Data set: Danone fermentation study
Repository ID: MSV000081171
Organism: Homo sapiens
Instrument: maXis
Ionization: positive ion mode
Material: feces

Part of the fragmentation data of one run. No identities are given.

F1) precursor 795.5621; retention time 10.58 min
81.0297 16.9, 87.0428 19.2, 99.0787 37.8, 115.0741 17.5, 117.0898 54.7, 157.1051 18.2, 175.1336 38.8, 233.1742 23.9, 267.1777 26.5, 305.8749 27.1, 331.2097 20.3, 380.7514 24.2, 409.2650 39.3, 438.2879 38.3, 447.2861 24.7, 467.3046 23.2, 467.8138 19.5, 496.3284 28.4, 505.3317 41.7, 525.3543 39.3, 525.8488 16.4, 554.8709 32.2, 583.8975 27.0, 621.4214 31.2, 670.4466 18.3, 679.4538 23.0, 737.5095 36.4, 793.4901 100.0

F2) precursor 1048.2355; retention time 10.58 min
81.0294 0.9, 87.0411 1.0, 117.0906 1.8, 175.1319 1.8, 186.1244 0.7, 233.1736 1.3, 273.1866 0.8, 371.2378 0.6, 447.3007 0.8, 505.3331 0.8, 563.3899 0.8, 621.4106 0.6, 679.4623 1.0, 680.4578 0.6, 737.5011 0.7, 853.5950 0.9, 911.6373 0.6, 1024.1857 0.9, 1024.7046 0.8, 1040.4604 0.6, 1043.7728 0.6, 1044.2441 2.0, 1044.7377 4.4, 1045.2531 14.2, 1045.7533 19.5, 1046.2583 8.5, 1046.7078 17.8, 1048.2345 100.0

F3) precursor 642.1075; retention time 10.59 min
99.0798 4.7, 117.0909 6.1, 157.1254 4.7, 206.1379 6.4, 226.9445 3.2, 235.1614 3.5, 261.1796 4.0, 264.1814 3.9, 283.2827 4.4, 338.9096 3.7, 438.7113 2.8, 539.5507 3.1, 559.5179 3.0, 622.3385 2.8, 638.6002 3.4, 639.3907 3.5, 639.6028 6.5, 640.4106 29.1, 640.4704 6.3, 640.5737 4.1, 642.1061 100.0

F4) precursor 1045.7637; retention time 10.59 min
87.0430 15.0, 117.0902 25.7, 157.1036 7.9, 175.1321 24.3, 186.1211 6.1, 233.1775 7.9, 291.2163 7.1, 313.1962 8.4, 331.2123 6.5, 389.2539 6.4, 447.2911 8.4, 505.3423 7.3, 563.3751 10.5, 621.4116 14.5, 679.4698 8.0, 737.5146 12.9, 795.5461 10.5, 796.5479 8.3, 853.6008 10.5, 854.6007 9.1, 911.6251 7.4, 969.6717 12.0, 1024.2191 9.1, 1042.2527 6.1, 1042.7764 27.2, 1043.2960 10.5, 1044.2297 23.3, 1045.7577 100.0

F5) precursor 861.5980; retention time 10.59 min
87.0426 8.2, 389.2622 5.7, 438.2795 4.7, 438.7934 6.0, 447.2854 14.5, 505.3436 4.9, 525.3506 8.0, 554.8776 4.7, 563.3875 5.2, 706.1307 5.2, 802.8943 11.2, 803.2040 6.6, 803.2436 8.1, 803.5556 11.8, 803.8940 14.8, 804.2303 9.7, 816.5245 5.7, 854.5983 5.0, 857.6747 7.5, 857.9850 6.0, 858.5659 6.0, 858.6129 13.3, 858.6859 11.2, 859.2738 23.7, 859.6213 28.0, 859.9509 31.0, 860.0742 6.0, 861.6019 100.0

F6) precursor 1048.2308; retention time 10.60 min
87.0421 1.3, 117.0903 1.6, 175.1336 0.9, 186.1229 0.9, 233.1751 1.3, 389.2566 0.9, 447.2954 1.1, 505.3347 1.0, 563.3786 1.2, 621.4122 0.6, 737.4952 0.8, 795.5568 0.8, 853.5963 0.8, 911.6363 0.8, 969.6615 0.7, 1027.7224 0.7, 1036.7545 0.7, 1043.7706 1.1, 1044.2352 3.2, 1044.4835 0.7, 1044.7280 2.9, 1044.7909 0.9, 1045.2560 13.9, 1045.7534 14.6, 1046.0411 0.8, 1046.2560 9.5, 1046.7102 9.3, 1048.2335 100.0

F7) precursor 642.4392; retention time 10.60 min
81.0685 6.2, 157.1228 23.8, 177.1172 5.5, 206.1423 5.6, 215.1476 5.7, 233.1698 4.0, 264.1782 6.3, 282.2761 5.2, 284.1909 4.0, 286.8558 3.6, 293.1979 5.2, 319.2147 4.9, 319.9084 4.2, 325.2241 3.5, 337.1111 4.5, 371.2436 3.7, 377.2666 3.5, 516.3234 4.3, 559.5109 4.9, 563.3804 3.6, 639.1581 3.3, 639.4003 4.2, 639.5461 3.6, 640.4386 13.8, 640.9273 13.3, 642.4410 100.0

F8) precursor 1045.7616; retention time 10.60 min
81.0303 6.0, 99.0818 11.2, 117.0900 21.7, 175.1321 22.4, 203.1268 6.0, 215.1461 6.0, 233.1868 6.3, 291.2192 5.6, 313.1948 5.4, 389.2505 6.7, 447.2852 8.9, 505.3359 6.6, 563.3729 5.7, 621.4164 8.5, 679.4590 15.3, 737.4980 7.3, 738.5096 5.5, 795.5506 8.8, 853.5991 8.7, 911.6299 8.2, 969.6746 10.2, 1027.7327 9.0, 1042.2390 6.7, 1043.2770 9.5, 1043.7677 10.9, 1043.8032 12.6, 1044.2264 25.4, 1045.7567 100.0

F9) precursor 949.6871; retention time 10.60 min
81.0305 12.4, 99.0792 12.7, 117.0698 11.1, 157.1231 53.9, 215.1658 10.6, 264.1819 9.3, 371.2313 9.6, 388.8697 13.7, 430.1846 9.3, 707.1520 16.6, 742.5463 9.8, 780.5408 13.2, 796.5310 10.6, 802.8926 14.2, 836.5861 10.1, 844.5937 9.1, 853.5749 9.1, 899.9415 10.4, 930.6426 8.8, 944.3211 9.1, 944.8267 13.7, 945.6548 9.3, 945.7131 9.3, 946.6567 14.0, 946.7260 24.1, 947.2097 18.6, 947.7222 14.5, 949.6827 100.0

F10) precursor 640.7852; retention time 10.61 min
101.0701 100.0, 117.0886 14.1, 157.1176 19.8, 186.1333 14.8, 206.1331 22.6, 235.1613 42.7, 259.1815 13.4, 280.8606 18.4, 282.2791 31.4, 283.2685 21.9, 293.1932 21.6, 299.3141 13.8, 322.2209 15.2, 337.1036 27.6, 351.2448 30.4, 371.2321 14.1, 527.3583 20.8, 537.5501 13.1, 546.3876 13.4, 618.2120 14.1, 633.7515 14.1, 637.5486 24.4, 638.4011 15.9, 638.5554 16.6, 638.6057 26.5

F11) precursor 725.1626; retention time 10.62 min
117.0902 14.1, 229.1395 7.1, 267.1769 4.8, 371.2428 6.7, 387.2456 4.7, 487.3329 4.5, 495.2679 4.1, 608.4050 5.9, 685.4390 100.0, 686.3511 5.8, 686.4384 52.8, 687.4476 19.7, 706.1500 34.0, 706.4877 33.4, 706.8218 20.0, 707.1590 4.4, 707.4893 8.0, 721.5004 6.7, 721.7865 5.2, 722.5005 12.3, 723.5063 16.3, 725.1548 57.6

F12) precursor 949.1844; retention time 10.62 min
87.0413 10.8, 157.1214 38.6, 215.1561 17.6, 226.9496 8.7, 262.7061 8.2, 389.2593 10.1, 429.2849 13.8, 469.3150 12.2, 472.3147 8.4, 505.3098 7.5, 523.3779 7.7, 571.2891 7.5, 655.3998 7.7, 728.4090 8.2, 745.1411 7.5, 856.3060 8.2, 861.6153 8.4, 901.3029 9.8, 931.1327 13.1, 934.2754 9.1, 935.3359 8.4, 937.5556 8.7, 945.6239 23.2, 945.7168 14.1, 946.6523 17.6, 946.7418 14.8, 947.2173 19.9, 949.1838 100.0

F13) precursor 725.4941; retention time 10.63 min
81.0300 7.6, 87.0426 13.9, 99.0816 6.6, 115.0741 6.3, 117.0893 11.3, 142.9382 6.1, 175.1338 9.3, 255.1509 4.9, 273.1859 7.7, 663.4551 4.9, 664.4449 5.5, 685.4332 90.6, 686.4391 54.2, 686.6697 5.0, 687.4368 13.6, 706.1473 21.9, 706.4855 35.2, 706.8109 21.9, 707.1453 6.0, 721.4976 5.0, 723.1598 19.7, 723.5142 10.0, 723.5931 6.3, 723.8614 11.9, 725.4934 100.0

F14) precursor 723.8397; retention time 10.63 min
81.0271 12.8, 87.0429 17.6, 175.1314 7.2, 176.1352 7.5, 200.1206 6.0, 337.1082 6.6, 341.1928 5.7, 371.2390 7.1, 487.3114 7.7, 495.2661 7.3, 663.4562 6.8, 677.4656 5.3, 685.3489 5.1, 685.4357 100.0, 686.4387 58.1, 687.4413 5.8, 706.1471 12.5, 706.4880 23.8, 720.5428 6.6, 721.5064 17.7, 721.5957 5.0, 721.8508 5.1, 722.0266 5.7, 722.1932 7.6, 723.8337 19.3

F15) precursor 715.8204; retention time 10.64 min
87.0413 16.0, 99.0790 7.2, 117.0883 11.3, 159.1357 6.1, 186.1211 13.1, 229.1372 8.0, 258.1657 4.8, 505.3299 9.7, 577.4819 6.9, 657.5427 5.4, 688.5316 5.5, 711.5706 4.7, 712.1327 5.2, 712.4908 8.5, 712.5680 29.2, 713.0869 6.2, 713.4601 6.2, 713.5000 8.2, 713.5743 7.6, 713.6025 8.4, 713.8279 7.9, 713.9941 8.8, 714.1583 17.6, 715.8148 100.0

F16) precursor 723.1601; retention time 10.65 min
81.0283 6.1, 87.0428 17.3, 117.0870 12.2, 215.1478 6.2, 244.1620 6.5, 325.2164 4.7, 337.1073 5.0, 439.2002 8.4, 447.3004 8.7, 452.2885 5.0, 641.4410 5.8, 663.4463 12.7, 685.4337 100.0, 686.4377 28.7, 706.1624 10.3, 719.5140 6.8, 719.9974 5.9, 720.4957 4.7, 720.5279 6.9, 720.6345 6.4, 720.8217 5.3, 721.5063 22.5, 723.1647 12.7

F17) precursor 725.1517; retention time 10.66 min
81.0299 5.5, 87.0418 15.1, 115.0745 4.7, 117.0891 5.1, 200.1216 4.9, 229.1425 5.4, 233.1729 7.1, 244.1650 5.8, 247.8258 4.9, 286.8639 4.3, 291.2215 4.6, 389.2408 3.6, 429.2758 3.5, 664.4570 3.5, 685.4338 52.0, 686.4463 17.7, 687.4358 5.4, 706.1559 13.9, 706.4842 23.4, 706.8276 4.5, 707.1534 4.3, 721.5050 6.2, 722.1858 3.6, 722.5298 10.0, 723.1585 10.7, 723.4958 15.3, 725.1543 100.0

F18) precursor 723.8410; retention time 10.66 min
81.0301 16.0, 87.0419 15.0, 117.0866 18.0, 186.1255 17.4, 233.1789 10.2, 244.1665 14.7, 286.8528 7.8, 316.7069 10.1, 325.2188 7.5, 429.2842 7.4, 603.4152 9.1, 663.4572 13.8, 685.3537 7.5, 685.4328 100.0, 686.4351 33.3, 687.4255 9.1, 706.1538 24.1, 706.4874 17.7, 709.4810 7.1, 720.5021 8.5, 721.1471 7.7, 721.5096 28.8, 721.5874 13.6, 721.8511 18.8, 723.8412 43.8

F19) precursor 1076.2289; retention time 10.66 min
81.0286 4.0, 87.0423 15.2, 175.1359 1.8, 203.1265 3.1, 215.1637 1.8, 226.9433 2.5, 229.1409 1.9, 291.2177 1.8, 341.1973 2.5, 377.2477 1.8, 429.2813 2.2, 621.4047 1.8, 921.6152 1.9, 995.2488 1.8, 1047.7306 4.9, 1048.2192 4.1, 1052.6553 2.8, 1052.7242 2.2, 1053.2317 2.3, 1053.7361 2.2, 1054.8690 1.8, 1071.7706 3.6, 1072.2816 2.0, 1073.2402 16.3, 1073.7352 16.4, 1074.2717 8.6, 1074.6664 2.4, 1076.2292 100.0

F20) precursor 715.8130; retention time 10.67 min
81.0310 18.8, 87.0422 23.7, 99.0781 4.3, 115.0749 8.5, 117.0891 6.4, 175.1292 8.1, 186.1216 4.9, 197.1128 6.2, 206.1391 5.5, 229.1573 4.9, 233.1722 5.6, 273.1848 5.9, 295.8598 4.4, 316.2054 5.0, 337.1061 4.8, 345.2325 7.6, 411.9406 5.3, 417.2565 5.7, 466.7895 4.8, 699.4771 4.4, 712.5103 5.9, 712.5839 8.5, 712.8190 5.6, 713.4781 8.4, 713.5620 5.4, 713.8174 9.0, 714.1689 11.9, 715.8141 100.0

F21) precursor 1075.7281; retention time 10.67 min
81.0295 3.7, 87.0417 13.3, 101.0952 2.0, 115.0723 1.9, 117.0884 3.9, 145.0876 2.8, 175.1325 4.0, 185.1163 2.0, 196.1059 1.8, 200.1214 7.4, 203.1264 2.1, 244.1664 2.3, 417.2412 2.1, 647.4200 1.8, 951.6696 1.8, 1016.2692 2.0, 1047.7047 3.7, 1048.2250 4.4, 1052.7200 4.8, 1053.2185 6.1, 1053.7258 2.9, 1068.2747 1.8, 1069.3851 2.2, 1072.2836 3.3, 1073.2385 13.8, 1073.7426 15.8, 1074.1412 2.3, 1075.7222 100.0

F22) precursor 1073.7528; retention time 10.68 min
81.0301 23.5, 87.0426 100.0, 88.0462 14.8, 99.0803 16.6, 145.0901 10.5, 175.1333 12.8, 203.1127 9.6, 203.1371 12.2, 313.2032 11.3, 337.1041 18.3, 417.2446 16.3, 429.2889 11.3, 596.9232 11.0, 767.5461 9.9, 822.5566 9.6, 978.9596 9.9, 1004.1131 11.6, 1022.4036 9.9, 1052.7230 12.8, 1053.2271 38.9, 1053.7218 23.0, 1069.7000 11.0, 1069.8251 9.9, 1070.1707 12.2, 1071.1737 18.3, 1071.2772 33.7, 1071.7805 22.1, 1073.7540 91.8

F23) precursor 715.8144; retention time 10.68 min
81.0309 13.3, 87.0433 21.6, 99.0795 11.5, 101.0916 6.4, 117.0887 17.8, 175.1335 6.9, 186.1244 6.8, 203.1275 7.5, 215.1474 6.6, 247.1611 5.1, 258.1586 12.0, 273.1841 9.3, 286.8615 8.7, 313.2054 6.2, 316.2097 8.1, 446.2754 6.5, 524.3571 4.7, 712.1418 8.3, 712.4763 9.3, 712.5818 8.1, 712.9699 9.0, 713.4678 4.7, 713.8283 16.1, 714.1570 20.8, 715.8148 100.0

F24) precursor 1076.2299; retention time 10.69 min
87.0428 12.1, 117.0881 2.1, 203.1250 2.1, 233.1673 2.7, 255.1603 1.8, 417.2409 1.5, 487.3355 1.2, 503.1724 1.6, 803.2236 1.7, 939.6307 1.4, 946.1572 1.2, 1032.2145 1.3, 1047.7251 4.8, 1048.2378 3.3, 1048.7245 3.1, 1052.7034 2.5, 1053.2179 3.5, 1053.7224 1.5, 1053.7758 1.3, 1054.2300 1.6, 1068.2246 2.0, 1071.7765 3.4, 1072.2737 1.3, 1073.2471 21.9, 1073.7554 21.9, 1074.2579 23.3, 1074.6642 2.5, 1076.2323 100.0

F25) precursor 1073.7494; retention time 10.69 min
87.0441 54.9, 117.0891 15.3, 145.0825 21.5, 157.1257 19.8, 175.1335 15.6, 203.1266 31.0, 228.1287 12.1, 256.1650 12.4, 371.2383 13.6, 633.0988 10.3, 707.4573 13.0, 727.5219 12.1, 864.6001 12.4, 988.6325 13.3, 997.6689 11.5, 1027.5923 10.3, 1048.1495 13.9, 1048.2200 11.5, 1052.7404 27.4, 1053.2098 24.5, 1053.2773 10.6, 1053.7119 21.5, 1054.2523 10.3, 1069.7217 14.2, 1070.7631 19.8, 1071.2299 15.1, 1071.6672 12.1, 1073.7542 100.0

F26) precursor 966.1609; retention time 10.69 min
117.0886 3.4, 157.1246 7.3, 235.1585 3.2, 505.3574 5.0, 540.9105 3.2, 567.3371 3.0, 611.8933 2.9, 706.8206 3.8, 719.4929 3.2, 724.8187 3.7, 725.1334 2.9, 794.5646 3.2, 814.5532 3.3, 912.6000 3.4, 913.5714 3.7, 942.6570 8.2, 943.1600 11.7, 943.6722 3.8, 945.1364 3.1, 961.6488 7.7, 961.6849 5.8, 962.1364 4.4, 962.7184 5.2, 962.9693 3.7, 963.1873 20.2, 963.6904 24.4, 964.1782 16.1, 966.1612 100.0

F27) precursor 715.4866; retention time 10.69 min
81.0302 26.2, 87.0424 46.8, 99.0794 11.6, 115.0749 9.3, 117.0916 32.9, 145.0874 10.6, 157.1235 13.1, 175.1322 16.0, 176.1408 12.0, 186.1244 12.4, 200.1186 9.3, 203.1250 22.4, 244.1679 16.7, 257.1681 13.3, 267.1749 22.2, 273.1881 9.5, 306.2041 9.5, 371.2350 9.5, 429.2875 10.3, 516.3613 12.0, 545.3672 9.5, 679.4520 12.5, 711.8101 13.5, 712.5046 11.6, 712.9733 11.0, 713.8300 42.4, 715.4783 100.0

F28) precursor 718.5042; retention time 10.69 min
87.0425 27.0, 117.0903 24.8, 175.1350 22.6, 186.1224 8.1, 200.1245 6.0, 203.1343 4.6, 215.1383 7.4, 229.1430 7.3, 233.1731 5.2, 243.1589 5.2, 244.1608 5.5, 247.8284 4.9, 287.1913 7.2, 337.1003 7.2, 342.2202 6.3, 485.3058 5.2, 607.3870 5.4, 619.3980 5.3, 663.4451 5.3, 714.8208 5.3, 715.4849 78.1, 715.5651 5.5, 715.8170 100.0, 716.1547 83.3, 716.4866 43.2, 716.8279 7.4

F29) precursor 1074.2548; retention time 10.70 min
87.0432 24.6, 175.1316 11.6, 200.1220 15.3, 203.1310 11.0, 233.1694 8.8, 273.1942 9.1, 341.1937 8.8, 399.2281 11.2, 475.2885 12.5, 546.3787 8.2, 724.8342 11.9, 836.5825 9.7, 915.6476 8.0, 940.6201 11.6, 971.6609 7.6, 990.1959 9.9, 992.1444 12.3, 1030.7245 9.7, 1048.2498 8.4, 1052.7216 28.3, 1053.2086 22.3, 1053.7319 33.2, 1070.7755 16.2, 1070.8943 7.8, 1071.2705 15.3, 1071.7786 8.9, 1072.2872 22.3, 1074.2534 100.0

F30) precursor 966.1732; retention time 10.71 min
87.0452 4.2, 157.1187 6.5, 158.1252 5.7, 209.0430 2.9, 650.3790 3.0, 690.8807 3.2, 705.7610 2.8, 706.5019 3.9, 763.5142 2.8, 787.5557 3.3, 802.8890 3.0, 835.5866 4.0, 921.6317 5.7, 931.6500 5.8, 942.6492 9.1, 943.1358 3.8, 944.1950 3.3, 961.6781 6.0, 962.1686 6.7, 962.5628 5.9, 962.6554 3.6, 962.7112 3.1, 963.1742 22.5, 963.2960 4.6, 963.6827 18.5, 964.1830 11.7, 964.6468 3.8, 966.1619 100.0

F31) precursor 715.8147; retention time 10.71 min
87.0426 24.5, 101.0969 5.6, 115.0737 9.7, 117.0900 34.5, 175.1305 10.2, 215.1415 6.2, 227.8052 8.1, 229.1460 13.5, 233.1786 11.1, 258.1607 8.5, 273.1789 8.7, 286.8574 5.6, 287.1851 10.3, 295.8643 6.7, 374.2550 5.7, 394.2391 8.5, 417.2536 6.3, 452.2834 7.2, 530.3433 5.4, 670.4572 6.0, 700.4955 6.6, 712.4656 5.3, 713.4590 6.4, 713.5448 6.2, 713.5974 8.1, 713.8343 6.8, 714.1634 10.0, 715.8214 100.0

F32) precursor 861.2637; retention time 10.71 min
101.0937 3.6, 175.1292 5.0, 305.8724 5.7, 325.2155 3.2, 331.2336 5.2, 387.2434 3.5, 389.2578 4.5, 438.2898 6.8, 447.2930 3.4, 554.3603 4.2, 583.3961 3.3, 584.4058 3.7, 612.4146 4.2, 641.4284 3.9, 670.4498 4.1, 680.4619 3.3, 728.4971 3.3, 795.5416 3.2, 802.8942 6.9, 803.2148 9.2, 803.5467 5.8, 803.9022 7.4, 853.5983 3.2, 857.6652 5.3, 858.5887 4.1, 859.2865 18.7, 859.6182 20.5, 861.2666 100.0

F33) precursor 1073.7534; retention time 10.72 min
81.0269 3.7, 87.0423 39.5, 89.0482 4.3, 115.0741 4.1, 117.0897 6.2, 145.0849 4.0, 175.1313 3.4, 186.1233 5.7, 203.1266 5.5, 233.1820 4.0, 261.1686 3.9, 313.2000 3.5, 707.4509 4.0, 802.8740 3.6, 951.7192 3.7, 1024.2246 4.8, 1048.2123 5.2, 1052.7191 12.8, 1053.0145 4.4, 1053.2245 14.4, 1053.7291 3.9, 1055.7028 4.8, 1070.4724 4.1, 1070.7751 11.5, 1071.2706 16.3, 1071.7853 21.6, 1073.7518 100.0

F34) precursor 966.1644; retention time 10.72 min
81.0305 3.4, 81.0718 3.1, 99.0783 2.8, 157.1252 6.7, 242.2892 2.5, 309.1340 2.6, 314.1894 2.6, 337.1036 3.0, 637.7261 2.5, 725.8234 4.6, 727.0280 2.6, 803.2214 2.8, 826.3699 2.5, 861.2678 2.6, 875.7611 2.5, 942.6553 8.8, 943.1403 6.4, 943.6499 3.5, 944.1690 4.1, 961.1848 2.5, 961.6425 3.9, 962.1411 3.5, 962.2079 4.1, 963.1924 12.9, 963.6808 20.8, 964.1855 7.2, 964.4091 2.9, 966.1634 100.0

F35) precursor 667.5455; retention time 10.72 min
87.0427 5.7, 97.0985 3.9, 97.9605 5.1, 101.0680 4.2, 117.0928 9.0, 156.0811 3.9, 186.1237 10.9, 226.9508 3.5, 227.0708 3.6, 233.1725 7.4, 311.2883 9.0, 312.2883 3.9, 350.2857 5.0, 355.1709 4.5, 365.1326 7.7, 465.1708 3.5, 556.9543 3.8, 604.9801 3.9, 624.9882 4.2, 646.4186 4.4, 664.4543 11.4, 664.5583 4.8, 664.6125 4.8, 665.1443 6.5, 665.4638 8.5, 665.7928 4.1, 667.5488 100.0

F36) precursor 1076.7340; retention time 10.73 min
81.0289 1.6, 87.0417 6.1, 88.0433 1.7, 117.0904 1.5, 157.1035 1.9, 175.1304 2.2, 200.1250 2.7, 203.1243 2.0, 319.2094 1.1, 371.2448 1.2, 881.5793 1.2, 1024.1967 1.1, 1047.7159 1.2, 1048.2278 1.8, 1048.7457 1.2, 1052.7156 4.2, 1053.2172 4.6, 1053.7363 2.5, 1054.2283 1.9, 1055.6921 1.2, 1072.8082 1.3, 1073.2444 17.1, 1073.7446 29.9, 1074.2524 27.1, 1074.7629 19.0, 1075.1101 1.4, 1075.1550 1.1, 1076.7401 100.0

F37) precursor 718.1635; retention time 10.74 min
81.0293 20.7, 87.0432 30.2, 99.0785 13.5, 101.0938 8.4, 117.0884 56.7, 157.1209 12.2, 175.1295 17.3, 185.1236 8.0, 186.1218 20.1, 200.1182 8.1, 229.1383 8.0, 233.1742 16.9, 244.1721 11.0, 258.1640 10.7, 273.1884 9.5, 283.2605 10.7, 287.1923 12.9, 316.2073 10.0, 316.7057 8.2, 345.2350 8.7, 437.2817 8.9, 505.3263 8.2, 597.3828 10.6, 715.4796 65.4, 715.5394 9.3, 715.8206 100.0, 716.1412 29.0, 716.4822 27.2

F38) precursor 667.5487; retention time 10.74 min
118.9686 3.6, 164.1787 4.1, 189.1462 3.6, 198.0903 4.5, 242.2857 4.5, 243.1568 4.5, 284.2397 3.6, 301.7021 3.9, 303.2182 4.0, 311.2911 12.1, 312.1970 4.1, 312.2987 4.3, 337.1003 4.7, 383.1467 4.4, 495.2649 4.1, 496.2773 6.2, 621.4250 5.0, 633.7532 4.4, 640.4091 3.7, 647.3046 4.3, 647.4206 3.9, 661.4445 5.3, 664.4564 15.8, 665.4579 9.7, 665.5339 5.0, 665.5677 5.2, 665.6084 4.8, 667.5449 100.0

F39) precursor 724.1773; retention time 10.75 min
81.0278 30.6, 87.0420 66.2, 117.0897 59.7, 157.1022 13.9, 175.1337 30.6, 186.1255 40.3, 203.1293 19.3, 215.1456 27.7, 233.1738 32.8, 244.1671 25.1, 247.8270 19.5, 258.1655 15.2, 267.1758 26.8, 273.1879 20.5, 305.8692 15.5, 316.2093 15.6, 325.2166 18.1, 685.4337 91.5, 686.4358 42.5, 721.5085 47.0, 722.1973 14.9, 722.5117 22.2, 724.1727 100.0

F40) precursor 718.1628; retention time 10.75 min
81.0309 31.9, 87.0424 39.8, 99.0778 14.5, 101.0947 11.2, 117.0888 50.1, 175.1324 37.5, 186.1210 17.6, 200.1215 12.8, 215.1448 17.1, 229.1450 13.5, 233.1766 12.2, 243.1615 8.6, 244.1700 17.7, 247.8303 16.4, 248.1610 8.8, 258.1592 15.8, 261.1649 10.7, 267.1794 10.6, 273.1860 10.4, 287.2045 9.1, 365.2303 12.7, 379.2413 15.4, 389.2463 10.2, 715.4813 49.4, 715.8183 100.0, 716.1500 68.8, 716.4843 45.5

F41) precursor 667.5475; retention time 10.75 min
87.0421 9.6, 101.0701 13.8, 111.1135 5.1, 117.0877 14.7, 177.0206 5.8, 229.1216 5.3, 239.1591 5.3, 247.8342 6.5, 258.1632 6.2, 302.2070 5.4, 311.2909 14.0, 325.2131 5.3, 337.1019 5.3, 344.9432 5.3, 351.1238 6.0, 366.1429 5.3, 413.3953 5.3, 552.8889 5.3, 583.4509 6.3, 601.4204 6.2, 609.3925 8.7, 648.9547 5.8, 651.6965 5.3, 660.4516 7.1, 664.4533 13.2, 665.4709 19.2, 665.5860 6.5, 667.5469 100.0

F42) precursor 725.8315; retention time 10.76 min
81.0299 5.8, 87.0426 5.6, 117.0892 5.0, 175.1328 3.8, 186.1234 4.7, 215.1448 3.9, 233.1715 2.8, 244.1651 2.4, 267.1739 1.5, 302.2070 1.9, 305.8679 1.8, 325.2205 1.7, 685.4330 8.2, 686.4359 3.9, 718.8406 1.5, 723.1631 7.4, 723.4984 8.5, 723.8398 10.1, 724.1757 11.6, 725.8310 100.0

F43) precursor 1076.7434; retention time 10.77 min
87.0418 4.7, 115.0712 1.1, 117.0914 2.3, 175.1301 2.8, 186.1200 1.8, 200.1160 1.1, 203.1283 2.2, 258.1662 1.2, 299.1474 1.3, 357.1819 1.2, 389.2485 1.5, 475.2854 2.0, 591.3772 1.3, 649.4102 1.4, 1024.1975 1.2, 1048.2220 1.9, 1052.7115 2.9, 1053.2301 3.0, 1053.7235 2.9, 1054.7494 1.2, 1069.8339 1.5, 1073.2489 9.9, 1073.7480 14.3, 1074.1813 2.7, 1074.2565 14.0, 1074.4304 1.2, 1074.7722 15.1, 1076.7375 100.0

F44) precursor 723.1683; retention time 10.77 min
81.0279 27.4, 87.0425 92.0, 99.0798 38.7, 117.0900 77.9, 175.1297 42.6, 186.1227 43.6, 215.1450 56.1, 229.1478 23.1, 244.1688 23.5, 273.1852 40.9, 305.8652 23.8, 331.2119 24.8, 685.4348 100.0, 686.4359 39.0, 718.8428 31.2, 721.4842 22.6, 721.5245 27.5, 723.1685 56.4

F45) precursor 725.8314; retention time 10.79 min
81.0294 4.2, 87.0431 2.7, 101.0938 1.6, 117.0892 7.7, 157.1012 1.4, 175.1320 3.2, 186.1240 3.2, 200.1227 1.5, 215.1420 2.6, 233.1718 2.4, 244.1640 3.2, 247.8273 2.2, 273.1869 2.9, 325.2182 1.9, 685.4370 7.7, 686.4359 4.9, 718.5097 1.5, 722.5249 2.0, 723.1676 3.5, 723.4972 8.0, 723.8410 10.5, 724.1782 12.4, 725.8314 100.0

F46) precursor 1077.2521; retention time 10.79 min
87.0442 2.6, 99.0789 2.2, 117.0893 3.7, 175.1314 1.6, 203.1251 1.8, 233.1748 1.4, 622.4202 1.1, 835.5614 1.4, 893.6258 1.2, 1052.7266 2.3, 1053.2191 3.0, 1053.7250 2.7, 1073.1053 1.1, 1073.2404 5.5, 1073.7532 11.6, 1074.2628 14.7, 1074.5946 1.1, 1074.7737 13.1, 1075.1571 1.5, 1075.2817 9.1, 1075.3654 1.0, 1075.4741 1.0, 1075.5438 1.0, 1075.7274 52.0, 1077.2504 100.0

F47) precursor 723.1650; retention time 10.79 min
81.0295 32.3, 87.0428 28.3, 117.0896 100.0, 175.1310 63.0, 186.1224 48.8, 200.1198 22.2, 215.1453 40.6, 233.1723 32.0, 244.1698 24.9, 273.1870 25.9, 325.2179 23.9, 685.4374 70.0, 686.4316 26.5, 718.4980 21.3, 721.5057 23.1, 723.1642 68.8

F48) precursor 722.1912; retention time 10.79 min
81.0293 66.7, 87.0429 90.6, 99.0789 32.3, 117.0896 100.0, 175.1328 75.9, 186.1237 97.2, 203.1251 35.7, 215.1451 57.8, 233.1721 74.9, 244.1630 51.8, 273.1863 30.5, 679.4594 40.8, 685.4404 60.4, 718.4968 31.1, 719.4873 35.9

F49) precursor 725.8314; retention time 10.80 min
81.0287 2.2, 87.0428 2.2, 99.0785 1.7, 117.0889 6.8, 175.1314 2.5, 186.1244 2.5, 215.1429 3.5, 233.1730 1.6, 244.1652 4.1, 247.8306 2.1, 267.1750 2.2, 273.1884 1.7, 287.1834 1.3, 302.2076 1.5, 306.2070 1.3, 325.2157 1.4, 685.4312 6.7, 686.4391 3.0, 718.1676 1.3, 718.5058 1.9, 718.8455 1.4, 723.1615 4.3, 723.4913 3.5, 723.8391 9.8, 724.1785 10.6, 725.8313 100.0

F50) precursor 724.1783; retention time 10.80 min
81.0283 20.9, 87.0420 36.4, 117.0897 77.7, 175.1329 38.7, 186.1217 30.5, 215.1424 18.2, 233.1754 28.7, 244.1647 26.6, 247.8286 16.0, 273.1877 25.2, 291.2144 19.8, 305.8747 14.8, 325.2214 14.0, 331.2082 13.6, 389.2495 15.5, 447.2953 16.2, 505.3239 13.4, 685.4331 59.6, 686.4325 20.2, 718.5015 15.4, 721.5021 21.3, 724.1736 100.0

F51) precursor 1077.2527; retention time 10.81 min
87.0426 2.5, 117.0905 1.7, 175.1329 2.6, 233.1737 1.5, 255.1556 0.9, 291.2137 0.9, 359.1961 0.9, 371.2328 1.3, 447.3049 0.9, 823.5325 1.0, 835.5831 1.0, 911.6146 1.0, 939.6287 0.9, 1047.7506 1.0, 1052.7137 2.6, 1053.2285 2.3, 1053.6721 0.9, 1053.7235 1.4, 1054.2168 1.0, 1073.2476 4.6, 1073.7448 4.7, 1074.2697 12.2, 1074.7793 11.4, 1075.1730 0.9, 1075.2750 7.3, 1075.5090 1.3, 1075.7269 35.4, 1077.2493 100.0
